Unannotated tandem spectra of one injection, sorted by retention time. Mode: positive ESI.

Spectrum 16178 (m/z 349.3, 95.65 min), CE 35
Product m/z, norm. int.
107.0, 3
109.1, 3
119.1, 4
121.0, 4
122.9, 10
133.0, 3
145.0, 3
147.0, 3
149.1, 6
159.1, 6
161.0, 5
167.1, 5
175.1, 4
177.0, 4
179.1, 38
233.1, 4
251.2, 2
261.3, 4
263.2, 6
275.2, 5
279.2, 3
281.3, 16
289.4, 17
293.3, 100
303.3, 9
307.3, 6
313.2, 5
331.3, 84

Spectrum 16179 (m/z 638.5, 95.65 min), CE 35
Product m/z, norm. int.
257.3, 7
276.1, 7
277.1, 22
291.1, 10
293.2, 51
311.3, 12
315.1, 7
331.6, 9
347.2, 12
359.8, 8
379.4, 7
389.2, 10
407.2, 6
469.4, 7
481.3, 10
535.4, 8
546.4, 13
571.3, 10
585.4, 11
589.2, 18
592.4, 8
603.1, 100
606.6, 18
607.6, 8
611.5, 6
619.6, 21
620.5, 72
621.2, 28

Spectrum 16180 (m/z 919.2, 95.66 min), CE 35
Product m/z, norm. int.
303.0, 68
465.1, 20
757.1, 100

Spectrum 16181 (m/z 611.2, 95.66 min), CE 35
Product m/z, norm. int.
221.1, 3
222.1, 4
266.9, 21
268.1, 12
281.1, 9
282.0, 6
285.0, 2
286.1, 2
303.1, 4
355.1, 77
356.0, 100
371.0, 5
372.0, 7
577.8, 6
592.3, 6
593.3, 8

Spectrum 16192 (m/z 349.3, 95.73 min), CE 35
Product m/z, norm. int.
108.9, 2
118.9, 3
121.0, 3
122.9, 10
133.0, 5
136.9, 3
145.1, 3
147.1, 4
149.0, 6
159.1, 6
161.1, 3
165.0, 3
167.0, 5
173.0, 3
179.1, 42
233.2, 4
251.1, 3
261.2, 6
263.2, 9
275.2, 6
279.3, 4
281.2, 15
289.2, 21
293.2, 100
303.3, 11
307.4, 6
313.3, 5
331.2, 98

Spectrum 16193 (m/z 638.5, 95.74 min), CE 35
Product m/z, norm. int.
205.2, 3
249.2, 4
255.0, 3
275.1, 5
283.3, 5
293.2, 24
294.9, 8
311.2, 4
331.1, 5
346.1, 4
385.1, 3
387.4, 5
455.5, 4
465.2, 4
503.1, 3
509.1, 3
524.4, 3
525.8, 3
564.4, 5
585.4, 21
589.4, 10
600.2, 3
602.3, 12
603.2, 100
607.1, 6
619.8, 22
620.7, 37
621.6, 6

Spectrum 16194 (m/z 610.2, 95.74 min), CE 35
Product m/z, norm. int.
221.1, 6
251.0, 2
267.0, 20
281.1, 9
355.0, 100
371.0, 5
576.9, 3
592.6, 3

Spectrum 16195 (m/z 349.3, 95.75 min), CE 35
Product m/z, norm. int.
122.8, 10
124.0, 4
147.1, 4
149.0, 6
150.0, 3
159.1, 5
161.1, 3
167.1, 4
179.1, 37
180.1, 20
234.3, 3
262.3, 6
263.3, 6
264.3, 4
275.2, 4
276.3, 4
281.2, 8
282.3, 11
289.2, 11
290.3, 19
293.2, 47
294.3, 79
303.4, 5
304.4, 12
308.2, 3
314.3, 7
331.2, 37
332.2, 100

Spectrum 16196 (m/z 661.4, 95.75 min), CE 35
Product m/z, norm. int.
249.1, 7
293.2, 13
320.0, 10
327.2, 7
335.3, 12
347.0, 6
349.1, 8
353.2, 6
435.3, 6
479.2, 5
489.3, 20
501.5, 10
533.5, 12
547.6, 7
573.5, 55
587.5, 7
594.1, 6
611.3, 11
615.9, 16
619.8, 4
625.1, 10
625.9, 14
630.1, 6
641.2, 5
642.4, 24
643.4, 100
644.3, 7
661.3, 6

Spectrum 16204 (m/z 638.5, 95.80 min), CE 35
Product m/z, norm. int.
186.9, 3
263.2, 3
275.3, 7
283.1, 3
285.5, 4
293.2, 26
295.2, 4
309.3, 9
310.7, 10
313.1, 3
333.0, 3
345.8, 7
364.4, 3
387.2, 7
465.0, 3
500.8, 4
510.8, 4
563.6, 4
571.4, 4
584.7, 4
585.4, 16
602.6, 17
603.2, 100
606.5, 4
611.7, 4
619.5, 11
620.4, 15
621.1, 32

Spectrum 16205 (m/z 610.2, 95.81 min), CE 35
Product m/z, norm. int.
221.0, 6
266.9, 20
281.0, 8
355.1, 100
370.9, 5
576.8, 3
591.3, 2

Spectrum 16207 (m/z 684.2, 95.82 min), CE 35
Product m/z, norm. int.
221.0, 2
267.1, 5
281.1, 2
325.0, 9
341.0, 45
355.1, 21
358.8, 7
428.9, 100
444.9, 3
634.4, 3
665.5, 4
666.3, 3

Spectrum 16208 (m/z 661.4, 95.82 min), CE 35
Product m/z, norm. int.
244.1, 6
275.1, 5
289.3, 7
293.1, 9
335.2, 17
336.2, 7
351.3, 5
353.3, 9
354.6, 5
365.3, 6
367.2, 6
375.2, 9
421.5, 7
488.7, 6
489.3, 12
505.6, 5
547.4, 12
561.4, 8
573.4, 31
589.5, 7
598.2, 8
601.5, 16
603.5, 7
615.4, 7
616.3, 18
642.4, 33
643.5, 100
644.3, 5

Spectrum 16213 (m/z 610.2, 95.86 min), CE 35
Product m/z, norm. int.
221.0, 6
251.0, 2
267.0, 19
281.1, 10
284.9, 3
355.0, 100
371.0, 5
591.4, 2

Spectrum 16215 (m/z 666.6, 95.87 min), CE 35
Product m/z, norm. int.
275.2, 37
277.2, 25
289.2, 15
291.2, 15
293.3, 100
295.2, 35
305.2, 21
311.0, 12
356.0, 11
427.4, 11
435.3, 11
438.3, 19
453.6, 10
503.3, 11
512.1, 12
536.6, 10
539.8, 11
581.5, 14
584.8, 16
599.5, 59
603.4, 10
606.8, 12
613.5, 14
617.3, 45
620.5, 20
631.7, 10
648.4, 72
649.7, 11

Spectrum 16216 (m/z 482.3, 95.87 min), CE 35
Product m/z, norm. int.
267.6, 3
275.3, 4
314.5, 3
315.2, 2
341.3, 66
347.4, 2
395.3, 2
408.1, 3
411.5, 4
421.1, 8
433.4, 2
436.1, 6
441.7, 3
451.0, 3
464.2, 100
465.2, 6

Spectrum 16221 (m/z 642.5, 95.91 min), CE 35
Product m/z, norm. int.
295.1, 8
305.3, 4
308.3, 10
333.3, 27
334.4, 9
335.3, 100
336.4, 8
351.2, 4
355.0, 4
371.1, 6
391.0, 7
403.1, 4
461.5, 8
467.0, 6
488.4, 4
503.3, 4
505.5, 4
517.5, 4
533.4, 18
534.1, 7
543.4, 4
545.5, 6
554.3, 6
568.3, 5
583.4, 4
623.5, 5
624.4, 17
625.4, 23

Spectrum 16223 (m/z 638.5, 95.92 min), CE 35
Product m/z, norm. int.
276.9, 14
293.2, 29
295.1, 14
311.3, 13
313.1, 16
333.3, 64
334.5, 13
335.2, 15
345.5, 13
369.5, 21
371.3, 44
373.4, 13
387.1, 31
388.4, 28
389.2, 70
390.3, 40
406.8, 44
419.1, 14
484.4, 12
573.6, 16
604.4, 20
605.4, 43
608.1, 14
611.6, 34
612.6, 13
621.5, 100
622.5, 71
623.5, 56

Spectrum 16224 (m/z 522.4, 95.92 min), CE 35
Product m/z, norm. int.
184.0, 33
504.5, 100

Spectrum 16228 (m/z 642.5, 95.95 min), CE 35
Product m/z, norm. int.
191.0, 7
281.1, 4
295.1, 8
308.5, 5
317.2, 5
332.2, 13
333.2, 37
334.5, 17
335.4, 100
336.4, 7
349.3, 12
350.5, 9
351.3, 11
371.0, 11
373.2, 5
391.2, 7
395.3, 7
405.1, 4
409.2, 5
461.3, 8
467.0, 13
533.3, 22
575.3, 5
588.7, 7
606.7, 5
607.6, 8
624.2, 56
625.3, 47

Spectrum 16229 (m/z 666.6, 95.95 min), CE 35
Product m/z, norm. int.
269.1, 10
275.3, 27
277.0, 47
287.2, 17
289.3, 10
291.3, 25
292.6, 10
293.2, 84
295.2, 58
305.1, 19
307.2, 24
321.1, 11
393.8, 10
518.5, 28
549.4, 10
581.3, 18
599.4, 27
602.6, 16
603.5, 22
606.9, 20
613.3, 17
617.2, 60
617.9, 14
619.3, 10
630.7, 16
631.4, 19
635.0, 21
648.3, 100

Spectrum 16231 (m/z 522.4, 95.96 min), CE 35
Product m/z, norm. int.
183.9, 33
504.4, 100

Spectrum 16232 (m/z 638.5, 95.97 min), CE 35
Product m/z, norm. int.
189.4, 21
293.3, 23
294.5, 9
295.2, 9
329.3, 9
331.2, 17
333.3, 73
335.5, 16
347.2, 9
369.1, 16
371.2, 35
372.4, 17
374.3, 9
387.2, 20
389.3, 83
390.3, 20
407.0, 29
444.5, 8
548.4, 18
587.2, 8
596.7, 9
604.6, 18
608.6, 22
611.5, 33
612.6, 13
621.4, 49
622.4, 100
623.4, 36

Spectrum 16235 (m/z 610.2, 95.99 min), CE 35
Product m/z, norm. int.
221.0, 6
222.1, 2
251.0, 3
267.0, 16
268.0, 13
281.0, 10
282.0, 9
285.0, 2
303.0, 4
355.1, 75
356.1, 100
370.8, 3
372.0, 8
577.9, 3
592.2, 2
593.3, 4

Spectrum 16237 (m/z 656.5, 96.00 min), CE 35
Product m/z, norm. int.
259.1, 4
275.2, 3
276.5, 3
277.3, 33
291.2, 2
293.2, 21
295.2, 100
311.0, 2
349.6, 2
351.4, 2
363.1, 2
384.9, 4
401.1, 2
448.8, 2
467.0, 24
489.3, 3
506.9, 2
522.2, 5
571.5, 7
587.3, 4
589.1, 7
607.3, 3
610.5, 4
612.2, 3
628.4, 2
637.6, 9
638.3, 25
639.3, 9

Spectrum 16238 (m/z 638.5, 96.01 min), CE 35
Product m/z, norm. int.
201.0, 7
204.9, 8
260.9, 7
293.1, 20
295.5, 12
333.4, 56
335.0, 9
348.1, 7
369.2, 15
371.0, 36
372.5, 10
387.0, 15
387.9, 8
389.2, 84
390.4, 34
406.7, 35
407.9, 22
555.3, 8
603.8, 7
604.8, 8
605.5, 20
608.2, 10
609.2, 18
611.4, 28
612.5, 28
621.5, 47
622.6, 100
623.5, 40

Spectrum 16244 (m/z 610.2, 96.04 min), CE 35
Product m/z, norm. int.
221.1, 7
222.1, 2
266.4, 2
267.0, 16
268.1, 13
281.0, 9
282.1, 7
303.1, 3
355.1, 69
356.0, 100
371.0, 4
372.0, 4
416.1, 4
577.9, 4
593.5, 6

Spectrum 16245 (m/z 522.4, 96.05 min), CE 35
Product m/z, norm. int.
184.0, 37
504.4, 100

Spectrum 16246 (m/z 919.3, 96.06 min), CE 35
Product m/z, norm. int.
303.1, 58
465.0, 23
627.1, 2
757.1, 100
901.0, 3

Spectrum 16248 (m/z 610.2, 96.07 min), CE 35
Product m/z, norm. int.
220.9, 8
221.9, 2
223.0, 3
267.1, 13
268.0, 9
269.0, 16
281.1, 9
282.1, 6
283.1, 7
284.8, 3
305.4, 6
355.1, 65
356.0, 39
357.0, 100
370.9, 3
372.9, 4
416.0, 3
578.7, 8
593.5, 4
594.6, 7
595.4, 2

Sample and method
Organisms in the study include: Daucus carota, Capsicum annuum, Malus pumila, Brassica oleracea var. italica
MS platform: LTQ-FT (Thermo Fisher Scientific)
Sample: isolate: KDRI2022_SE62_KP006; organism: Solanum melongena; tissue: fruit
Dataset: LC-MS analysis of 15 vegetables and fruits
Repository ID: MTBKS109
